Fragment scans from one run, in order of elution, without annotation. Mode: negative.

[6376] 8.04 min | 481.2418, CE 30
202.079, 100 | 203.086, 53 | 400.871, 18 | 201.072, 16 | 61.988, 10 | 454.818, 8 | 158.926, 6 | 78.959, 4 | 209.091, 3 | 129.067, 3 | 271.140, 2 | 57.073, 2 | 195.079, 2 | 126.057, 2 | 91.883, 2 | 192.039, 2

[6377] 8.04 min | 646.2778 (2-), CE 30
202.079, 100 | 203.086, 55 | 201.071, 14 | 1121.917, 3 | 415.310, 3 | 150.772, 2 | 389.498, 2 | 469.805, 2 | 161.661, 2 | 162.820, 2 | 159.490, 2

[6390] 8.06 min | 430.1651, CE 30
202.079, 100 | 203.086, 49 | 201.071, 14 | 165.068, 5 | 412.827, 3 | 249.123, 3 | 292.128, 2 | 153.067, 2 | 202.977, 2 | 377.810, 2 | 259.732, 2 | 202.058, 2 | 406.265, 2

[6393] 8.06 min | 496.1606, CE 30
202.079, 100 | 203.086, 49 | 201.072, 14 | 61.988, 12 | 329.708, 2 | 171.903, 2 | 439.004, 2 | 76.978, 2 | 84.094, 2

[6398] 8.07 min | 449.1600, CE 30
202.079, 100 | 203.086, 55 | 201.072, 15 | 202.102, 6 | 311.122, 3 | 333.169, 3 | 249.125, 3 | 116.979, 3 | 127.011, 3 | 189.146, 3

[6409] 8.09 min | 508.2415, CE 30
202.079, 100 | 203.087, 57 | 61.988, 20 | 201.070, 16 | 202.102, 6 | 78.959, 5 | 126.056, 5 | 138.057, 3 | 197.093, 3 | 72.091, 3 | 168.066, 3 | 277.938, 3 | 202.058, 3

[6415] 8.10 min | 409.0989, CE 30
202.079, 100 | 203.086, 51 | 201.071, 12 | 119.017, 4 | 124.849, 3 | 290.014, 3 | 221.031, 3 | 127.098, 3 | 250.135, 3 | 125.894, 3 | 79.070, 3

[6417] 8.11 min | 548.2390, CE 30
202.079, 100 | 203.087, 50 | 201.072, 18 | 78.959, 9 | 410.204, 8 | 200.105, 8 | 266.115, 6 | 478.844, 5 | 197.094, 5 | 349.189, 5 | 252.210, 3

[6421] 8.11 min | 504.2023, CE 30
202.079, 100 | 203.086, 57 | 201.072, 14 | 452.833, 2 | 68.970, 2 | 129.152, 2 | 129.897, 2 | 202.058, 1

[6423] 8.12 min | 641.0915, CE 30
202.079, 100 | 203.086, 52 | 94.997, 18 | 201.071, 15 | 173.025, 11 | 367.028, 4 | 155.015, 4 | 570.808, 3 | 175.023, 3 | 306.974, 2 | 145.099, 2 | 248.988, 2 | 588.829, 2 | 96.993, 2 | 543.061, 2 | 78.959, 2 | 171.832, 2

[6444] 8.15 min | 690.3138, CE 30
202.079, 100 | 203.086, 45 | 201.072, 11 | 293.165, 4 | 95.068, 3

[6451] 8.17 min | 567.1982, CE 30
202.079, 100 | 61.988, 61 | 203.086, 54 | 201.071, 15 | 78.959, 8 | 202.102, 6 | 540.783, 4 | 326.930, 3 | 84.985, 3 | 303.202, 3 | 97.976, 3

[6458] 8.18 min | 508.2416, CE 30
202.079, 100 | 203.086, 55 | 201.073, 14 | 61.989, 12 | 78.959, 10 | 126.056, 8 | 124.040, 4 | 310.142, 4 | 195.080, 3 | 197.094, 3 | 156.195, 3

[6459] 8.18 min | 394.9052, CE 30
202.079, 100 | 203.087, 55 | 201.072, 22 | 376.894, 10 | 276.032, 4 | 369.458, 4 | 78.959, 4

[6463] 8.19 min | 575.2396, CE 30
202.079, 100 | 203.086, 53 | 201.072, 21 | 437.204, 11 | 455.215, 9 | 78.959, 7 | 202.055, 6 | 548.802, 6 | 129.067, 5 | 310.142, 4 | 394.198, 4 | 197.092, 4 | 438.200, 3 | 316.105, 3 | 61.989, 3 | 125.857, 3 | 98.105, 3 | 419.381, 3

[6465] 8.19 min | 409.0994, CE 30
202.079, 100 | 203.087, 52 | 119.017, 34 | 221.031, 26 | 201.071, 18 | 78.959, 14 | 187.062, 12 | 61.988, 9 | 72.993, 7 | 202.102, 7 | 197.095, 6 | 370.938, 5 | 391.229, 4 | 124.040, 3 | 126.056, 3 | 178.986, 3 | 169.050, 3 | 270.101, 3 | 129.068, 3

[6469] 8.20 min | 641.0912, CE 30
202.079, 100 | 203.086, 50 | 94.997, 32 | 201.072, 16 | 173.025, 14 | 155.015, 10 | 96.993, 7 | 367.027, 6 | 78.959, 6 | 175.020, 4 | 307.011, 4 | 596.738, 4 | 622.766, 4 | 153.019, 3

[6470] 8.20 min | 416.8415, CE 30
202.079, 100 | 203.086, 47 | 201.072, 16 | 310.879, 4 | 101.906, 3 | 155.158, 3 | 357.279, 3 | 291.856, 3 | 145.931, 3

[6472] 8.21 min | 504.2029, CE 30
202.079, 100 | 203.086, 50 | 384.179, 15 | 201.072, 14 | 366.167, 12 | 278.873, 10 | 239.104, 9 | 78.959, 7 | 202.102, 5 | 61.988, 5 | 323.162, 5 | 119.017, 4 | 197.093, 4 | 57.004, 3 | 386.394, 3 | 264.117, 3 | 65.094, 3 | 309.152, 3

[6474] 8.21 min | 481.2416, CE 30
202.079, 100 | 203.086, 49 | 201.071, 17 | 78.959, 13 | 454.816, 9 | 61.988, 8 | 158.926, 8 | 202.102, 6 | 197.094, 6 | 96.970, 3 | 126.056, 3 | 128.102, 3 | 66.067, 3 | 118.053, 3 | 75.077, 3

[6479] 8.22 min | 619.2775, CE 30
202.079, 100 | 203.086, 58 | 201.071, 16 | 332.047, 3 | 541.006, 3 | 70.076, 3

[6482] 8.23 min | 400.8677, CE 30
202.079, 100 | 203.086, 59 | 61.988, 24 | 294.902, 23 | 78.959, 22 | 201.071, 20 | 400.872, 18 | 312.914, 17 | 374.851, 6 | 358.994, 5 | 96.971, 4 | 185.045, 3 | 207.013, 3 | 134.023, 3 | 232.070, 3

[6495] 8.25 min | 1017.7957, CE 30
202.079, 100 | 203.087, 46 | 201.072, 18 | 202.102, 6 | 200.105, 4 | 748.939, 4 | 118.921, 3 | 395.302, 3 | 590.578, 3 | 479.259, 3

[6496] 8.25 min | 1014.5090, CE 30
202.079, 100 | 203.087, 52 | 201.071, 13 | 202.102, 6 | 141.068, 4 | 690.793, 3 | 399.074, 3 | 380.466, 3 | 447.025, 3 | 211.885, 3 | 123.057, 3

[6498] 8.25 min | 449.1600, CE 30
202.079, 100 | 203.086, 61 | 249.125, 27 | 267.136, 27 | 78.959, 17 | 201.071, 15 | 311.124, 15 | 431.148, 14 | 119.017, 14 | 223.145, 13 | 293.114, 7 | 202.055, 7 | 61.988, 5 | 73.030, 5 | 206.119, 5 | 96.969, 5 | 60.993, 4 | 311.166, 3 | 193.099, 3 | 301.862, 3

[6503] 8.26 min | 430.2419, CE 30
202.079, 100 | 203.086, 51 | 201.072, 22 | 153.068, 8 | 400.232, 8 | 165.067, 6 | 126.057, 6 | 173.105, 5 | 119.018, 4 | 249.122, 4 | 163.165, 3 | 66.068, 3 | 320.091, 3 | 51.059, 3

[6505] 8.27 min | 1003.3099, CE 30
202.079, 100 | 203.086, 56 | 201.071, 14 | 141.068, 8 | 182.094, 6 | 311.170, 5 | 200.104, 5 | 129.067, 5 | 212.105, 4 | 242.201, 4 | 789.164, 3 | 253.131, 3 | 611.395, 3 | 283.142, 3 | 330.131, 3 | 176.082, 3

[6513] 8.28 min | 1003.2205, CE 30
202.079, 100 | 203.086, 57 | 201.071, 19 | 212.104, 8 | 129.067, 6 | 200.106, 6 | 141.068, 6 | 182.093, 5 | 123.057, 5 | 253.131, 5 | 364.194, 4 | 111.056, 4 | 240.136, 3 | 590.306, 3 | 271.142, 3 | 169.098, 3 | 194.095, 3 | 994.139, 3 | 549.287, 3 | 240.219, 3 | 282.965, 3

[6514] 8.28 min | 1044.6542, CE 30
202.079, 100 | 203.086, 59 | 201.072, 15 | 212.105, 8 | 200.105, 7 | 141.068, 6 | 271.140, 6 | 129.068, 5 | 182.094, 5 | 283.143, 5 | 253.132, 5 | 266.116, 4 | 940.466, 4 | 550.251, 4 | 354.178, 3 | 549.289, 3 | 123.057, 3 | 947.217, 3 | 140.131, 3 | 642.324, 3

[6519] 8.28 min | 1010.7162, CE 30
202.079, 100 | 203.086, 57 | 201.071, 19 | 141.067, 9 | 200.104, 7 | 271.142, 6 | 182.094, 6 | 212.104, 5 | 240.135, 5 | 123.056, 5 | 129.067, 4 | 342.175, 4 | 111.057, 4 | 283.140, 4 | 221.921, 4 | 898.340, 3 | 675.341, 3 | 361.019, 3

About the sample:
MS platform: Thermo Orbitrap Exploris 120
Run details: run type: pooled QC; material: Tumor cells; chromatography: HILIC; ACQUITY UPLC BEH Amide (150 x 2.1 mm, 1.7 μm)
Dataset: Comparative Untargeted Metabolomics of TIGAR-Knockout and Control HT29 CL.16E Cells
